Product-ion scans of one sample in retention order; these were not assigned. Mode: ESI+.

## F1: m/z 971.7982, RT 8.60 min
++++ (70-100%): 971.795 | + (0-10%): 602.504, 59.063, 936.717, 911.738, 623.475, 870.646

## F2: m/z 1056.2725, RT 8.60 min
++++ (70-100%): 1056.276 | ++ (10-30%): 371.101, 355.072 | + (0-10%): 445.122, 429.089, 281.052, 341.019, 519.129, 297.083, 266.999, 415.036, 207.033, 223.058, 503.117, 1052.863

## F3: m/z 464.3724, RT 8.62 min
++++ (70-100%): 74.097 | +++ (30-70%): 207.039 | ++ (10-30%): 431.091, 447.408, 343.016 | + (0-10%): 88.111

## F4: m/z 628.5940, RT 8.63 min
++++ (70-100%): 628.598 | +++ (30-70%): 593.545 | ++ (10-30%): 593.569 | + (0-10%): 327.281, 611.408, 341.307, 611.338, 411.340, 626.635, 369.347, 327.297, 383.310, 611.592, 295.222, 85.098, 611.565, 439.381, 411.371

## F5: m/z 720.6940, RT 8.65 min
++++ (70-100%): 720.688, 579.531 | ++ (10-30%): 369.357, 703.552, 661.527 | + (0-10%): 59.061, 619.606, 369.338, 442.281, 123.112, 335.219, 633.636, 618.637, 391.291, 161.138, 317.218

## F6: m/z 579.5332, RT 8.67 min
++++ (70-100%): 301.141 | ++ (10-30%): 579.534

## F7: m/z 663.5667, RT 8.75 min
++++ (70-100%): 607.391, 551.325, 495.266 | +++ (30-70%): 663.564 | ++ (10-30%): 439.204, 645.635, 383.141, 369.351 | + (0-10%): 327.078, 645.575, 263.253, 645.545

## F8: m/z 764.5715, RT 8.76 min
++++ (70-100%): 764.572 | ++ (10-30%): 579.536 | + (0-10%): 102.127, 663.449, 704.561, 495.253, 607.389, 663.416, 705.498, 551.322

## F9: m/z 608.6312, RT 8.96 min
++++ (70-100%): 608.635 | ++ (10-30%): 590.618, 268.299 | + (0-10%): 340.360, 552.312, 591.374, 591.591, 286.304, 496.269, 591.543, 590.574, 205.091, 286.319, 97.107, 590.660, 89.062, 240.274, 268.336

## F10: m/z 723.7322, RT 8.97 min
++++ (70-100%): 663.449 | +++ (30-70%): 723.722, 607.384 | ++ (10-30%): 551.328, 370.351, 706.517, 369.356, 495.278, 706.485, 663.514 | + (0-10%): 355.193, 495.236, 608.579, 88.112, 664.436, 59.063, 632.635, 664.464, 337.238, 705.515, 495.256, 664.481

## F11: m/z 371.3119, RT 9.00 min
++++ (70-100%): 129.053, 59.064 | +++ (30-70%): 266.988, 147.062, 88.108 | ++ (10-30%): 111.042, 241.187, 355.212, 147.125 | + (0-10%): 267.009, 161.129

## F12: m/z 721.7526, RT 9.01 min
++++ (70-100%): 721.760, 397.271 | +++ (30-70%): 370.354, 369.353 | ++ (10-30%): 59.063, 88.113, 580.539, 704.585 | + (0-10%): 634.643, 686.590, 451.223, 347.297, 634.670

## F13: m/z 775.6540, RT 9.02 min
++++ (70-100%): 775.657 | ++ (10-30%): 715.447 | + (0-10%): 674.641, 184.075, 715.479, 59.062, 547.473, 493.389, 463.209, 370.122, 674.611, 715.508, 413.270

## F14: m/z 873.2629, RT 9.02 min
++++ (70-100%): 873.266 | + (0-10%): 856.715, 786.608, 59.063, 184.072, 855.696, 786.574, 603.302, 184.081, 613.484, 599.496, 855.727

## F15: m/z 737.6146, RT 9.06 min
++++ (70-100%): 737.606 | + (0-10%): 702.577, 579.530, 59.063, 632.651, 702.612, 720.570, 720.520, 88.114, 579.565, 735.221, 646.643, 632.612, 74.098, 432.284, 369.238

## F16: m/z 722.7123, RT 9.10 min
++++ (70-100%): 722.709 | ++ (10-30%): 425.360, 59.063, 463.381, 449.358 | + (0-10%): 423.350, 521.458, 646.656, 561.486, 575.498, 477.409, 505.415, 397.266, 549.487, 369.350, 705.497, 452.227, 437.364, 451.377, 663.465, 603.517, 589.523

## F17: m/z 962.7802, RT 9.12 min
++++ (70-100%): 927.745 | +++ (30-70%): 601.516 | ++ (10-30%): 625.520 | + (0-10%): 599.513, 647.511, 684.623, 909.707, 645.495, 601.568, 645.473, 627.531, 684.583, 945.778, 309.213, 623.482, 902.673, 645.522, 604.521, 623.506, 263.234, 147.120

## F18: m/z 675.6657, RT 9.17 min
++++ (70-100%): 640.627 | +++ (30-70%): 360.352 | ++ (10-30%): 675.664 | + (0-10%): 658.638

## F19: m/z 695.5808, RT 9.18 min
++++ (70-100%): 695.579 | +++ (30-70%): 580.534 | ++ (10-30%): 369.356 | + (0-10%): 579.529, 327.237, 327.260, 309.238, 243.211, 693.425

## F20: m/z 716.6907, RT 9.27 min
++++ (70-100%): 716.696 | ++ (10-30%): 59.063 | + (0-10%): 699.608, 609.243, 282.277, 699.527, 699.580, 714.435, 511.392, 460.349, 459.338, 165.092, 699.561

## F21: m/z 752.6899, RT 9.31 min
++++ (70-100%): 752.683 | ++ (10-30%): 88.112 | + (0-10%): 361.271, 562.497, 89.114, 454.412, 750.195, 711.378, 493.423, 734.740, 563.487, 520.431

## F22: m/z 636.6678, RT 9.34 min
++++ (70-100%): 636.661 | ++ (10-30%): 618.650, 268.299 | + (0-10%): 368.391, 286.312, 267.192, 619.618, 634.644, 619.628, 619.665, 601.528, 618.609, 601.506

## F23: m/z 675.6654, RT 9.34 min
++++ (70-100%): 640.628 | ++ (10-30%): 360.352, 675.663 | + (0-10%): 658.636

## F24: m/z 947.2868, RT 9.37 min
++++ (70-100%): 947.288 | + (0-10%): 59.063, 944.282, 887.515, 603.525, 343.231

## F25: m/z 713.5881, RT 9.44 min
++++ (70-100%): 496.442 | +++ (30-70%): 440.380, 468.412, 495.437, 439.378 | ++ (10-30%): 467.409, 524.474 | + (0-10%): 523.471, 552.506, 412.349

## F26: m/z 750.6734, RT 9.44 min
++++ (70-100%): 750.669 | ++ (10-30%): 88.112 | + (0-10%): 453.393, 477.397, 549.482, 561.494, 493.424, 451.386, 479.410, 575.490, 535.475, 748.262, 505.422, 491.421, 507.434, 577.514, 732.712, 521.444, 603.545, 533.447, 467.422, 522.521

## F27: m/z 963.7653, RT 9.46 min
++++ (70-100%): 685.550 | +++ (30-70%): 685.434 | ++ (10-30%): 946.773, 946.722 | + (0-10%): 664.490, 603.519, 301.143, 928.787, 604.529, 663.487, 369.346, 604.566, 317.216, 602.506, 744.630, 919.749, 601.500, 903.661, 903.716, 903.415, 820.648, 717.620

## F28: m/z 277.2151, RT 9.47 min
++++ (70-100%): 277.212 | ++ (10-30%): 235.183, 98.976, 217.045, 107.078, 158.020, 158.010 | + (0-10%): 133.103, 259.119, 216.962, 179.140, 151.109, 93.069, 216.997, 149.023, 121.104

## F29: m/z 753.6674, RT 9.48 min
++++ (70-100%): 753.673 | + (0-10%): 59.063, 743.625, 88.116, 552.503, 88.107

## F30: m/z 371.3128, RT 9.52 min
++++ (70-100%): 371.310 | +++ (30-70%): 268.974, 268.992, 355.068, 266.990 | ++ (10-30%): 88.116, 281.046, 147.063, 129.048, 355.209, 121.108, 129.056, 59.061, 101.057 | + (0-10%): 71.087, 162.139

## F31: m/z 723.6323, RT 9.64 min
++++ (70-100%): 723.630 | ++ (10-30%): 663.453 | + (0-10%): 607.377, 551.327, 59.063, 495.268, 607.406, 608.571, 439.212, 721.348, 706.508, 369.354

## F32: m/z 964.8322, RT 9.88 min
++++ (70-100%): 964.825 | ++ (10-30%): 88.113 | + (0-10%): 653.542, 686.455, 947.754, 686.426, 601.509, 603.525, 685.431, 947.787, 929.776

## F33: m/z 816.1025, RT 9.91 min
++++ (70-100%): 184.072 | +++ (30-70%): 577.512 | ++ (10-30%): 517.415 | + (0-10%): 356.082, 86.098

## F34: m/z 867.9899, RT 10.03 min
++++ (70-100%): 579.530, 580.532, 88.112 | +++ (30-70%): 563.794, 564.790 | ++ (10-30%): 578.527, 565.837, 551.512, 837.721, 116.147, 608.547, 593.502, 571.473, 549.483, 89.070, 611.875, 607.550, 575.490, 564.824, 547.482, 523.455 | + (0-10%): 90.117

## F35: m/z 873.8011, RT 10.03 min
++++ (70-100%): 856.734, 576.499, 575.493 | +++ (30-70%): 577.507, 600.496, 599.493, 578.509, 574.484 | ++ (10-30%): 598.488, 601.502, 602.516, 573.481 | + (0-10%): 855.732, 838.714, 870.968, 597.485, 262.223, 572.469, 838.744, 261.220, 263.230, 604.523

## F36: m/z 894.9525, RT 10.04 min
++++ (70-100%): 549.486 | +++ (30-70%): 877.725 | ++ (10-30%): 621.484, 575.500, 573.485, 623.499, 597.484, 599.502, 595.465, 649.514 | + (0-10%): 311.236, 313.273, 547.470, 293.225, 891.885, 285.226, 269.226, 337.275

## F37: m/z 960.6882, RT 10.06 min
++++ (70-100%): 960.691 | +++ (30-70%): 902.724 | ++ (10-30%): 875.706 | + (0-10%): 943.823, 925.780, 809.716, 957.651, 942.827, 809.776, 901.676, 900.668, 575.474, 878.730, 661.554

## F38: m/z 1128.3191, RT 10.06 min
++++ (70-100%): 1128.313 | ++ (10-30%): 429.088, 355.069 | + (0-10%): 503.107, 281.051, 1111.284, 221.083, 341.016, 295.104, 415.037, 577.117, 369.123, 207.032, 651.145

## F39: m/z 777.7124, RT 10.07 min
++++ (70-100%): 521.455, 495.436 | +++ (30-70%): 549.495, 523.468, 577.516 | ++ (10-30%): 551.510, 495.460 | + (0-10%): 577.559, 521.492, 493.409, 760.743, 549.527

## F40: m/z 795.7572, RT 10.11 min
++++ (70-100%): 522.459, 496.444 | +++ (30-70%): 578.522, 550.490, 521.456, 495.440, 524.475 | ++ (10-30%): 549.488, 577.514, 523.471, 552.505, 494.428 | + (0-10%): 606.552, 551.502, 493.426, 778.704, 793.184, 580.535

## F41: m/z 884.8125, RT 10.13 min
++++ (70-100%): 587.502 | +++ (30-70%): 867.740, 599.501, 589.516, 585.484 | ++ (10-30%): 597.485, 601.516 | + (0-10%): 625.518, 849.735, 561.485, 866.825, 603.534, 575.500, 261.222, 563.503, 611.505, 613.513, 337.275, 881.933, 573.486, 263.236

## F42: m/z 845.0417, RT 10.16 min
++++ (70-100%): 547.471, 523.473, 599.503, 571.474, 577.520, 549.483 | +++ (30-70%): 827.708, 573.488, 545.454, 575.501 | ++ (10-30%): 551.499, 601.513, 605.554, 543.448, 287.230, 269.221, 842.028 | + (0-10%): 551.523, 605.529, 261.223, 809.687, 233.192

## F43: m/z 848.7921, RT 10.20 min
++++ (70-100%): 575.496, 574.490 | +++ (30-70%): 551.496, 550.492, 577.510, 549.482, 576.509, 831.736, 552.508, 553.510 | ++ (10-30%): 548.476, 603.525, 602.523, 573.487 | + (0-10%): 547.468, 813.728, 579.529, 578.522, 601.523, 846.049, 313.274, 605.541

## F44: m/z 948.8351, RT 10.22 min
++++ (70-100%): 931.776, 601.518, 651.535 | +++ (30-70%): 649.520, 575.502, 627.534, 675.531 | ++ (10-30%): 625.515, 599.507, 313.258, 653.550, 339.286 | + (0-10%): 913.765, 623.505, 603.536, 337.274, 629.552, 945.772, 677.557

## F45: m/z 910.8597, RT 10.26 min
++++ (70-100%): 589.516, 892.847 | +++ (30-70%): 893.755 | ++ (10-30%): 611.503, 623.500, 577.521, 613.516, 637.518, 625.515, 612.604, 591.537, 563.500, 601.518 | + (0-10%): 651.537, 287.237, 262.251, 327.290, 599.503, 269.228, 264.267, 630.615, 339.284

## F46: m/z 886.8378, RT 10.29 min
++++ (70-100%): 589.517 | +++ (30-70%): 587.502, 601.518, 599.502, 869.758 | + (0-10%): 591.532, 603.532, 613.515, 851.746, 575.500, 263.237, 883.948, 627.534, 615.532, 573.486

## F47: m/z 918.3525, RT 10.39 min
++++ (70-100%): 613.891, 918.352 | ++ (10-30%): 614.898, 612.885 | + (0-10%): 611.915, 915.415, 615.894

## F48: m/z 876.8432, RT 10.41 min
++++ (70-100%): 603.525, 577.510, 602.522, 576.506, 579.524, 578.521 | +++ (30-70%): 859.768, 575.503, 601.519 | ++ (10-30%): 605.542, 604.538 | + (0-10%): 841.755, 873.988, 263.237, 264.240, 265.250, 313.273, 314.277, 574.493, 340.292, 266.256, 339.287

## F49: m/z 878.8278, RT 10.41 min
++++ (70-100%): 578.515, 579.522, 604.530 | +++ (30-70%): 580.528, 577.509, 603.525, 605.531, 581.533, 861.772 | ++ (10-30%): 576.504, 602.522 | + (0-10%): 575.499, 606.544, 601.520, 607.546, 875.979, 876.772

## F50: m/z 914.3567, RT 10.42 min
++++ (70-100%): 610.873, 609.868, 611.880 | +++ (30-70%): 612.887 | ++ (10-30%): 613.892 | + (0-10%): 608.861, 614.896, 911.404

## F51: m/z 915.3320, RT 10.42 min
++++ (70-100%): 915.334 | +++ (30-70%): 611.880, 610.874, 612.886 | ++ (10-30%): 613.892 | + (0-10%): 609.867, 614.894

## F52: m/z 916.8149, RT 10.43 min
++++ (70-100%): 612.886 | +++ (30-70%): 916.821, 613.892, 611.880 | + (0-10%): 614.893, 610.872, 59.063

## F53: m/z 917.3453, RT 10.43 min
++++ (70-100%): 917.345, 612.885 | +++ (30-70%): 613.891 | ++ (10-30%): 611.879 | + (0-10%): 614.895, 914.408, 610.902

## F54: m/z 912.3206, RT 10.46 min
++++ (70-100%): 912.311 | ++ (10-30%): 608.858, 609.862, 607.855, 610.872, 894.860 | + (0-10%): 611.880, 591.535, 612.882, 905.749, 905.777, 625.524, 264.269, 895.793, 613.527, 613.901, 614.619, 895.751, 606.839, 614.638, 287.237, 589.541

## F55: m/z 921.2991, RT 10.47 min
++++ (70-100%): 921.308 | ++ (10-30%): 615.896, 616.899 | + (0-10%): 614.898, 613.883, 612.905, 633.831

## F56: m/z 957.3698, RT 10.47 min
++++ (70-100%): 957.364 | + (0-10%): 100.111, 59.060, 74.103, 59.067

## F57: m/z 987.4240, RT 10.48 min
++++ (70-100%): 987.423 | ++ (10-30%): 905.755, 88.112 | + (0-10%): 929.766, 929.731, 905.706, 102.127, 116.147

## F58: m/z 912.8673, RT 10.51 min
++++ (70-100%): 894.857, 591.535 | ++ (10-30%): 895.774, 632.633, 613.518, 625.515, 565.518, 264.265, 630.613, 615.534, 611.510, 614.625 | + (0-10%): 639.534, 599.506, 608.870, 287.235, 603.531, 611.875, 627.529, 612.605, 627.548, 830.725

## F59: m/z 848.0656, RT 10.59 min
++++ (70-100%): 575.498 | +++ (30-70%): 576.506, 550.485, 551.506, 602.527, 574.499, 549.500, 573.491, 549.480, 577.503 | ++ (10-30%): 547.487, 577.536, 548.461, 601.531, 548.569 | + (0-10%): 830.706, 548.495, 576.533, 575.535, 565.516, 548.473, 830.767

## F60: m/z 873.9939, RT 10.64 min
++++ (70-100%): 576.506 | +++ (30-70%): 575.496, 600.500, 856.752, 574.490 | ++ (10-30%): 599.502, 573.489, 577.518, 601.533, 578.512 | + (0-10%): 602.525, 600.536, 603.523, 552.498, 838.767, 575.546, 578.539, 599.536, 263.243, 838.715, 591.530, 856.700

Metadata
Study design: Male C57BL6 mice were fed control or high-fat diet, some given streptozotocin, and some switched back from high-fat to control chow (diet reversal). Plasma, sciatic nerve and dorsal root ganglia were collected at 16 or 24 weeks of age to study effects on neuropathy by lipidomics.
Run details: run type: pooled QC
Data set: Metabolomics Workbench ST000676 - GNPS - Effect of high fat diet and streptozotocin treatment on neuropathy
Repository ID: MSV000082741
